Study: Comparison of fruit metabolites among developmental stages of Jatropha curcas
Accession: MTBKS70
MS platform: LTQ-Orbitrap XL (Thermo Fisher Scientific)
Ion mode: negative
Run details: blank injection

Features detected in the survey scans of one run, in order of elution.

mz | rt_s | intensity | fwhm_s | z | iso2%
199.072 | 2427 | 3.4e4 | 32 | - | -
671.229 | 2427 | 2.9e4 | 14 | - | -
577.407 | 2427 | 2.6e4 | 11 | - | -
421.117 | 2429 | 5.1e4 | 65 | - | -
577.247 | 2429 | 4.7e4 | 19 | - | -
778.583 | 2429 | 4.4e4 | 14 | - | -
431.219 | 2429 | 2.9e4 | 12 | - | -
577.234 | 2431 | 4.8e4 | 16 | - | -
927.285 | 2431 | 4.2e4 | 19 | - | -
723.551 | 2431 | 4.1e4 | 26 | - | -
615.223 | 2431 | 4.1e4 | 83 | - | -
165.954 | 2431 | 3.6e4 | 14 | - | -
792.053 | 2431 | 2.9e4 | 12 | - | -
492.125 | 2433 | 5.4e4 | 27 | - | -
577.057 | 2433 | 3.9e4 | 18 | - | -
323.125 | 2433 | 3.8e4 | 37 | - | -
222.963 | 2433 | 2.7e4 | 23 | - | -
679.544 | 2436 | 3.8e4 | 35 | - | -
1324.648 | 2438 | 4.0e4 | 12 | - | -
185.001 | 2438 | 2.9e4 | 11 | - | -
623.274 | 2440 | 3.9e4 | 16 | - | -
244.145 | 2441 | 3.8e4 | 18 | - | -
777.554 | 2441 | 3.6e4 | 12 | - | -
577.292 | 2441 | 3.6e4 | 21 | - | -
1041.604 | 2443 | 4.5e4 | 14 | - | -
715.589 | 2443 | 3.7e4 | 34 | - | -
862.542 | 2443 | 3.4e4 | 7 | - | -
215.032 | 2445 | 5.0e4 | 71 | - | -
689.583 | 2445 | 4.8e4 | 30 | - | -
577.078 | 2445 | 4.1e4 | 44 | - | -
131.035 | 2445 | 3.4e4 | 25 | - | -
728.271 | 2447 | 5.6e4 | 134 | - | -
1041.634 | 2447 | 3.7e4 | 85 | - | -
577.107 | 2448 | 4.7e4 | 41 | - | -
551.252 | 2448 | 4.6e4 | 78 | - | -
129.019 | 2448 | 3.8e4 | 44 | - | -
208.058 | 2448 | 2.1e4 | 32 | - | -
792.068 | 2450 | 3.3e4 | 34 | - | -
705.570 | 2450 | 3.2e4 | 25 | - | -
188.742 | 2452 | 2.8e4 | 14 | - | -
376.295 | 2454 | 3.1e4 | 11 | - | -
1053.284 | 2456 | 3.3e4 | 23 | - | -
444.089 | 2457 | 4.3e4 | 44 | - | -
964.501 | 2457 | 4.2e4 | 12 | - | -
577.372 | 2457 | 3.6e4 | 9 | - | -
198.018 | 2459 | 3.0e4 | 19 | - | -
349.098 | 2463 | 3.2e4 | 16 | - | -
198.016 | 2463 | 2.8e4 | 42 | - | -
577.092 | 2466 | 5.8e4 | 35 | - | -
401.021 | 2466 | 4.4e4 | 18 | - | -
389.271 | 2466 | 4.2e4 | 26 | - | -
180.989 | 2466 | 3.7e4 | 18 | - | -
188.672 | 2466 | 2.6e4 | 16 | - | -
576.929 | 2468 | 4.0e4 | 12 | - | -
431.219 | 2468 | 3.6e4 | 35 | - | -
529.167 | 2468 | 3.0e4 | 23 | - | -
689.583 | 2470 | 4.0e4 | 16 | - | -
577.043 | 2471 | 5.0e4 | 39 | - | -
220.966 | 2471 | 3.9e4 | 30 | - | -
577.250 | 2471 | 3.5e4 | 25 | - | -
417.091 | 2471 | 2.4e4 | 16 | - | -
577.215 | 2473 | 5.6e4 | 9 | - | -
348.109 | 2473 | 4.4e4 | 21 | - | -
131.035 | 2473 | 2.8e4 | 18 | - | -
1137.656 | 2475 | 4.6e4 | 28 | - | -
927.285 | 2475 | 3.9e4 | 37 | - | -
220.966 | 2475 | 3.5e4 | 49 | - | -
492.125 | 2478 | 5.4e4 | 25 | - | -
226.064 | 2478 | 5.2e4 | 18 | - | -
878.332 | 2478 | 4.3e4 | 30 | - | -
577.119 | 2478 | 4.0e4 | 14 | - | -
671.231 | 2478 | 3.4e4 | 26 | - | -
124.980 | 2480 | 4.8e4 | 72 | - | -
386.075 | 2480 | 4.7e4 | 14 | - | -
577.204 | 2480 | 4.4e4 | 9 | - | -
244.145 | 2480 | 3.1e4 | 21 | - | -
348.092 | 2480 | 2.9e4 | 11 | - | -
864.539 | 2482 | 3.2e4 | 9 | - | -
115.003 | 2484 | 4.6e4 | 58 | - | -
321.173 | 2484 | 3.2e4 | 11 | - | -
577.071 | 2487 | 6.2e4 | 18 | - | -
856.605 | 2487 | 3.1e4 | 18 | - | -
577.005 | 2489 | 4.4e4 | 60 | - | -
576.955 | 2491 | 4.1e4 | 23 | - | -
529.167 | 2493 | 3.0e4 | 27 | - | -
188.677 | 2493 | 2.9e4 | 21 | - | -
761.181 | 2493 | 2.6e4 | 11 | - | -
577.020 | 2494 | 4.5e4 | 25 | - | -
777.552 | 2494 | 4.2e4 | 35 | - | -
198.012 | 2494 | 2.8e4 | 23 | - | -
387.113 | 2496 | 5.1e4 | 19 | - | -
1314.599 | 2496 | 4.6e4 | 16 | - | -
943.310 | 2496 | 3.7e4 | 12 | - | -
1041.636 | 2498 | 4.5e4 | 27 | - | -
405.267 | 2498 | 3.9e4 | 21 | - | -
382.234 | 2498 | 3.6e4 | 27 | - | -
724.554 | 2498 | 3.2e4 | 14 | - | -
832.379 | 2500 | 5.1e4 | 34 | - | -
1041.606 | 2501 | 3.8e4 | 18 | - | -
128.959 | 2501 | 3.6e4 | 60 | - | -
756.372 | 2501 | 3.4e4 | 16 | - | -
199.090 | 2501 | 1.8e4 | 11 | - | -
349.098 | 2503 | 4.6e4 | 37 | - | -
705.569 | 2505 | 4.1e4 | 19 | - | -
576.966 | 2507 | 5.8e4 | 28 | - | -
576.992 | 2507 | 5.0e4 | 14 | - | -
323.125 | 2507 | 4.0e4 | 53 | - | -
573.067 | 2507 | 3.2e4 | 57 | - | -
165.954 | 2507 | 2.2e4 | 16 | - | -
351.100 | 2509 | 4.8e4 | 60 | - | -
1064.696 | 2509 | 3.2e4 | 23 | 1 | -
728.271 | 2510 | 3.9e4 | 16 | - | -
1098.641 | 2510 | 3.4e4 | 12 | - | -
311.168 | 2510 | 3.1e4 | 19 | - | -
198.012 | 2510 | 2.6e4 | 49 | - | -
577.077 | 2512 | 5.3e4 | 42 | - | -
218.958 | 2512 | 4.6e4 | 12 | - | -
180.989 | 2512 | 3.6e4 | 23 | - | -
389.272 | 2514 | 4.5e4 | 27 | - | -
490.128 | 2514 | 4.4e4 | 12 | - | -
577.178 | 2514 | 4.3e4 | 16 | - | -
492.125 | 2514 | 4.1e4 | 14 | - | -
835.614 | 2514 | 3.3e4 | 14 | - | -
222.963 | 2514 | 3.2e4 | 23 | - | -
439.282 | 2514 | 3.1e4 | 21 | - | -
690.216 | 2514 | 2.9e4 | 12 | - | -
421.117 | 2516 | 5.6e4 | 27 | - | -
230.986 | 2516 | 4.4e4 | 18 | - | -
130.992 | 2517 | 5.0e4 | 115 | - | -
878.332 | 2517 | 3.9e4 | 53 | - | -
321.173 | 2517 | 3.7e4 | 34 | - | -
661.389 | 2517 | 3.2e4 | 11 | - | -
198.015 | 2517 | 2.8e4 | 14 | - | -
144.992 | 2517 | 2.5e4 | 14 | - | -
410.238 | 2519 | 4.6e4 | 57 | - | -
964.504 | 2519 | 4.6e4 | 67 | - | -
577.110 | 2519 | 4.0e4 | 30 | - | -
188.706 | 2521 | 5.8e4 | 726 | - | -
576.953 | 2523 | 4.1e4 | 16 | - | -
325.183 | 2523 | 3.0e4 | 23 | - | -
705.569 | 2524 | 4.4e4 | 12 | - | -
679.399 | 2526 | 3.3e4 | 42 | - | -
1041.605 | 2528 | 4.8e4 | 21 | - | -
244.145 | 2528 | 4.4e4 | 18 | - | -
226.064 | 2528 | 2.6e4 | 26 | - | -
218.958 | 2530 | 4.9e4 | 18 | - | -
180.989 | 2530 | 2.9e4 | 11 | - | -
577.294 | 2531 | 4.5e4 | 16 | - | -
577.228 | 2531 | 4.3e4 | 51 | - | -
735.165 | 2531 | 4.1e4 | 51 | - | -
728.270 | 2533 | 4.2e4 | 16 | - | -
577.141 | 2533 | 4.2e4 | 18 | - | -
689.571 | 2533 | 3.7e4 | 21 | - | -
779.560 | 2535 | 5.2e4 | 67 | - | -
1065.698 | 2535 | 3.7e4 | 9 | - | -
265.147 | 2537 | 3.2e4 | 32 | - | -
188.737 | 2537 | 3.1e4 | 67 | - | -
405.267 | 2539 | 3.5e4 | 16 | - | -
215.032 | 2539 | 3.4e4 | 32 | - | -
220.966 | 2539 | 3.3e4 | 49 | - | -
218.966 | 2539 | 3.3e4 | 11 | - | -
936.561 | 2539 | 2.8e4 | 37 | - | -
856.605 | 2540 | 5.0e4 | 25 | - | -
698.482 | 2540 | 4.7e4 | 120 | - | -
577.204 | 2540 | 4.0e4 | 19 | - | -
551.252 | 2542 | 5.9e4 | 194 | - | -
230.985 | 2542 | 5.3e4 | 67 | - | -
733.500 | 2542 | 3.6e4 | 9 | - | -
188.708 | 2544 | 5.6e4 | 732 | - | -
659.463 | 2544 | 3.9e4 | 19 | - | -
131.035 | 2544 | 3.1e4 | 12 | - | -
1041.634 | 2544 | 3.0e4 | 12 | - | -
177.040 | 2544 | 2.9e4 | 11 | - | -
1137.654 | 2546 | 4.0e4 | 101 | - | -
577.328 | 2546 | 3.5e4 | 21 | - | -
244.145 | 2547 | 2.8e4 | 25 | - | -
349.098 | 2549 | 5.4e4 | 18 | - | -
777.553 | 2549 | 5.2e4 | 11 | - | -
577.266 | 2549 | 5.1e4 | 23 | - | -
311.168 | 2549 | 3.1e4 | 12 | - | -
724.553 | 2551 | 3.3e4 | 14 | - | -
577.501 | 2553 | 4.4e4 | 14 | - | -
387.113 | 2554 | 4.8e4 | 76 | - | -
705.569 | 2554 | 3.9e4 | 23 | - | -
444.089 | 2554 | 3.6e4 | 85 | - | -
577.307 | 2554 | 3.6e4 | 16 | - | -
119.035 | 2554 | 3.2e4 | 18 | - | -
1162.673 | 2556 | 3.8e4 | 46 | - | -
304.101 | 2556 | 3.5e4 | 11 | - | -
401.021 | 2556 | 2.7e4 | 16 | - | -
144.992 | 2558 | 2.8e4 | 19 | - | -
327.917 | 2558 | 2.7e4 | 9 | - | -
577.173 | 2560 | 4.5e4 | 9 | - | -
1098.639 | 2560 | 3.8e4 | 25 | - | -
935.558 | 2562 | 4.6e4 | 39 | - | -
431.219 | 2562 | 4.2e4 | 27 | - | -
432.062 | 2562 | 3.8e4 | 88 | - | -
129.019 | 2562 | 3.5e4 | 37 | - | -
177.040 | 2562 | 3.4e4 | 9 | - | -
577.072 | 2563 | 3.7e4 | 19 | - | -
321.173 | 2563 | 3.7e4 | 11 | - | -
577.107 | 2567 | 5.5e4 | 32 | - | -
1324.649 | 2567 | 4.5e4 | 49 | - | -
577.205 | 2567 | 4.0e4 | 23 | - | -
792.052 | 2567 | 3.9e4 | 30 | - | -
577.165 | 2569 | 5.1e4 | 19 | - | -
311.168 | 2569 | 3.9e4 | 12 | - | -
742.366 | 2570 | 3.4e4 | 23 | - | -
188.705 | 2576 | 5.4e4 | 608 | - | -
573.067 | 2576 | 4.5e4 | 53 | - | -
1053.278 | 2576 | 3.8e4 | 14 | - | -
577.258 | 2577 | 4.6e4 | 26 | - | -
349.097 | 2577 | 3.8e4 | 21 | - | -
403.251 | 2577 | 3.3e4 | 18 | - | -
577.317 | 2579 | 4.0e4 | 11 | - | -
188.681 | 2579 | 3.1e4 | 72 | - | -
577.214 | 2581 | 4.7e4 | 21 | - | -
421.117 | 2583 | 4.8e4 | 76 | - | -
188.741 | 2583 | 2.3e4 | 12 | - | -
1041.634 | 2584 | 4.1e4 | 25 | - | -
591.055 | 2584 | 2.7e4 | 19 | - | -
529.167 | 2584 | 2.6e4 | 18 | - | -
753.562 | 2586 | 3.5e4 | 19 | - | -
779.588 | 2588 | 4.3e4 | 21 | - | -
177.040 | 2590 | 3.5e4 | 18 | - | -
577.038 | 2590 | 3.2e4 | 23 | - | -
280.982 | 2590 | 2.8e4 | 11 | - | -
716.223 | 2592 | 5.0e4 | 12 | - | -
927.285 | 2592 | 3.5e4 | 39 | - | -
756.373 | 2592 | 3.1e4 | 18 | - | -
443.928 | 2593 | 5.2e4 | 34 | - | -
399.024 | 2593 | 4.9e4 | 78 | - | -
802.557 | 2593 | 3.7e4 | 23 | - | -
407.264 | 2593 | 3.4e4 | 23 | - | -
577.096 | 2595 | 3.4e4 | 21 | - | -
835.613 | 2595 | 3.3e4 | 25 | - | -
683.463 | 2595 | 2.9e4 | 19 | - | -
188.676 | 2595 | 2.6e4 | 18 | - | -
577.224 | 2597 | 5.4e4 | 21 | - | -
188.672 | 2597 | 2.3e4 | 16 | - | -
625.271 | 2599 | 3.4e4 | 28 | - | -
671.230 | 2599 | 3.4e4 | 30 | - | -
577.126 | 2600 | 4.7e4 | 25 | - | -
733.500 | 2600 | 4.3e4 | 14 | - | -
444.088 | 2602 | 4.0e4 | 23 | - | -
188.739 | 2602 | 2.4e4 | 18 | - | -
577.214 | 2604 | 5.2e4 | 14 | - | -
716.591 | 2604 | 4.0e4 | 25 | - | -
405.266 | 2604 | 3.0e4 | 16 | - | -
728.271 | 2607 | 5.8e4 | 16 | - | -
577.169 | 2607 | 5.1e4 | 16 | - | -
143.035 | 2607 | 3.2e4 | 19 | - | -
659.463 | 2609 | 5.8e4 | 53 | - | -
680.548 | 2609 | 4.9e4 | 41 | - | -
323.125 | 2609 | 4.2e4 | 74 | - | -
311.167 | 2609 | 3.0e4 | 11 | - | -
350.108 | 2611 | 5.7e4 | 94 | - | -
577.232 | 2611 | 4.1e4 | 11 | - | -
339.199 | 2613 | 4.1e4 | 34 | - | -
577.143 | 2613 | 4.1e4 | 11 | - | -
856.604 | 2615 | 4.6e4 | 97 | - | -
777.553 | 2615 | 4.1e4 | 48 | - | -
188.684 | 2615 | 3.8e4 | 210 | - | -
462.909 | 2615 | 3.1e4 | 18 | - | -
878.332 | 2616 | 5.2e4 | 21 | - | -
577.373 | 2616 | 3.6e4 | 19 | - | -
742.365 | 2616 | 3.4e4 | 11 | - | -
796.313 | 2616 | 3.2e4 | 26 | - | -
1098.640 | 2618 | 4.0e4 | 34 | - | -
366.112 | 2618 | 3.7e4 | 53 | - | -
591.055 | 2618 | 3.3e4 | 19 | - | -
679.399 | 2620 | 4.5e4 | 42 | - | -
348.109 | 2620 | 4.2e4 | 25 | - | -
351.100 | 2620 | 4.1e4 | 101 | - | -
1162.671 | 2622 | 4.1e4 | 12 | - | -
577.316 | 2623 | 3.9e4 | 28 | - | -
836.613 | 2623 | 2.8e4 | 16 | - | -
705.569 | 2625 | 5.2e4 | 46 | - | -
938.558 | 2625 | 4.1e4 | 32 | - | -
220.966 | 2625 | 3.4e4 | 16 | - | -
198.019 | 2625 | 3.3e4 | 30 | - | -
288.946 | 2625 | 3.2e4 | 27 | - | -
577.345 | 2627 | 4.4e4 | 25 | - | -
577.266 | 2627 | 4.3e4 | 12 | - | -
387.113 | 2627 | 3.9e4 | 28 | - | -
251.071 | 2627 | 3.6e4 | 16 | - | -
690.216 | 2627 | 2.8e4 | 37 | - | -
964.503 | 2629 | 6.0e4 | 65 | - | -
130.992 | 2629 | 4.5e4 | 35 | - | -
230.985 | 2629 | 4.3e4 | 14 | - | -
323.125 | 2629 | 3.5e4 | 11 | - | -
125.024 | 2630 | 6.2e4 | 102 | - | -
830.589 | 2630 | 4.7e4 | 131 | - | -
683.463 | 2630 | 4.7e4 | 46 | - | -
399.024 | 2632 | 4.1e4 | 141 | - | -
198.015 | 2632 | 3.8e4 | 129 | - | -
265.147 | 2632 | 3.1e4 | 34 | - | -
577.192 | 2634 | 4.4e4 | 11 | - | -
577.208 | 2634 | 4.3e4 | 23 | - | -
215.032 | 2634 | 3.9e4 | 42 | - | -
177.040 | 2634 | 3.4e4 | 21 | - | -
327.924 | 2634 | 3.0e4 | 11 | - | -
1137.654 | 2634 | 2.9e4 | 16 | - | -
462.909 | 2638 | 3.2e4 | 14 | - | -
1101.674 | 2638 | 2.3e4 | 16 | - | -
577.221 | 2639 | 4.2e4 | 21 | - | -
1196.437 | 2639 | 2.6e4 | 12 | - | -
188.683 | 2641 | 3.1e4 | 9 | - | -
742.365 | 2643 | 4.1e4 | 12 | - | -
304.099 | 2643 | 3.8e4 | 18 | - | -
1041.604 | 2643 | 3.5e4 | 21 | - | -
188.735 | 2643 | 3.2e4 | 18 | - | -
836.356 | 2645 | 5.0e4 | 115 | - | -
480.968 | 2645 | 4.8e4 | 21 | - | -
239.066 | 2645 | 4.4e4 | 9 | - | -
577.410 | 2646 | 3.4e4 | 7 | - | -
577.363 | 2648 | 5.1e4 | 53 | - | -
432.062 | 2650 | 3.5e4 | 81 | - | -
165.954 | 2650 | 2.5e4 | 12 | - | -
573.067 | 2652 | 3.0e4 | 19 | - | -
577.442 | 2653 | 4.8e4 | 23 | - | -
230.985 | 2655 | 5.1e4 | 25 | - | -
143.035 | 2655 | 2.9e4 | 12 | - | -
321.173 | 2655 | 2.8e4 | 18 | - | -
878.332 | 2657 | 3.6e4 | 37 | - | -
160.954 | 2659 | 4.1e4 | 14 | - | -
220.966 | 2659 | 3.6e4 | 41 | - | -
716.223 | 2659 | 3.4e4 | 19 | - | -
177.040 | 2659 | 3.4e4 | 25 | - | -
689.571 | 2660 | 4.8e4 | 12 | - | -
625.271 | 2660 | 4.0e4 | 27 | - | -
366.112 | 2662 | 3.8e4 | 35 | - | -
251.070 | 2664 | 3.1e4 | 21 | - | -
198.018 | 2664 | 2.2e4 | 12 | - | -
927.285 | 2666 | 4.8e4 | 76 | - | -
753.562 | 2666 | 4.3e4 | 58 | - | -
1098.641 | 2666 | 4.1e4 | 16 | - | -
323.125 | 2666 | 3.4e4 | 14 | - | -
288.946 | 2666 | 3.1e4 | 11 | - | -
1068.302 | 2668 | 3.3e4 | 14 | - | -
577.232 | 2669 | 5.2e4 | 23 | - | -
348.092 | 2669 | 3.2e4 | 12 | - | -
1053.282 | 2671 | 3.5e4 | 55 | - | -
286.949 | 2673 | 5.1e4 | 94 | - | -
462.909 | 2673 | 3.4e4 | 25 | - | -
188.709 | 2675 | 5.7e4 | 661 | - | -
577.561 | 2675 | 5.4e4 | 25 | - | -
577.488 | 2675 | 4.2e4 | 18 | - | -
523.329 | 2675 | 3.0e4 | 18 | - | -
964.505 | 2676 | 3.4e4 | 21 | - | -
188.738 | 2676 | 3.0e4 | 46 | - | -
115.003 | 2676 | 2.8e4 | 9 | - | -
349.098 | 2678 | 5.7e4 | 23 | - | -
573.067 | 2678 | 4.0e4 | 18 | - | -
188.741 | 2678 | 2.2e4 | 14 | - | -
1099.658 | 2680 | 6.1e4 | 14 | - | -
325.183 | 2680 | 3.0e4 | 32 | - | -
671.230 | 2682 | 4.3e4 | 34 | - | -
577.318 | 2682 | 4.0e4 | 27 | - | -
485.281 | 2682 | 3.5e4 | 23 | - | -
792.060 | 2682 | 2.9e4 | 28 | - | -
1098.641 | 2683 | 4.2e4 | 7 | - | -
742.365 | 2683 | 3.6e4 | 42 | - | -
683.464 | 2683 | 3.3e4 | 14 | - | -
868.296 | 2683 | 3.3e4 | 27 | - | -
215.032 | 2683 | 2.7e4 | 16 | - | -
577.626 | 2685 | 5.9e4 | 9 | - | -
577.550 | 2685 | 3.2e4 | 16 | - | -
311.168 | 2685 | 2.8e4 | 16 | - | -
577.404 | 2687 | 5.6e4 | 18 | - | -
577.448 | 2687 | 4.9e4 | 16 | - | -
198.014 | 2687 | 4.1e4 | 37 | - | -
327.918 | 2687 | 3.4e4 | 25 | - | -
1100.679 | 2689 | 5.5e4 | 81 | - | -
577.597 | 2689 | 2.9e4 | 12 | - | -
113.024 | 2691 | 4.2e4 | 25 | - | -
738.506 | 2691 | 3.4e4 | 32 | - | -
387.113 | 2692 | 3.5e4 | 12 | - | -
304.098 | 2694 | 4.1e4 | 21 | - | -
351.101 | 2694 | 4.1e4 | 37 | - | -
754.564 | 2694 | 3.8e4 | 12 | - | -
683.463 | 2694 | 3.2e4 | 30 | - | -
836.616 | 2694 | 3.2e4 | 58 | - | -
878.333 | 2696 | 2.9e4 | 23 | - | -
443.240 | 2696 | 2.8e4 | 18 | - | -
1066.700 | 2696 | 2.4e4 | 12 | - | -
577.421 | 2698 | 4.8e4 | 25 | - | -
690.217 | 2698 | 3.6e4 | 11 | - | -
220.966 | 2698 | 3.5e4 | 46 | - | -
244.145 | 2699 | 4.8e4 | 41 | - | -
1162.674 | 2699 | 3.9e4 | 25 | - | -
661.398 | 2699 | 3.5e4 | 11 | - | -
830.589 | 2699 | 3.5e4 | 53 | - | -
577.212 | 2701 | 4.5e4 | 25 | - | -
1137.653 | 2701 | 4.3e4 | 65 | - | -
386.075 | 2701 | 3.0e4 | 16 | - | -
152.995 | 2703 | 5.1e4 | 58 | - | -
964.503 | 2703 | 3.4e4 | 32 | - | -
341.108 | 2703 | 2.5e4 | 14 | - | -
927.285 | 2705 | 5.3e4 | 11 | - | -
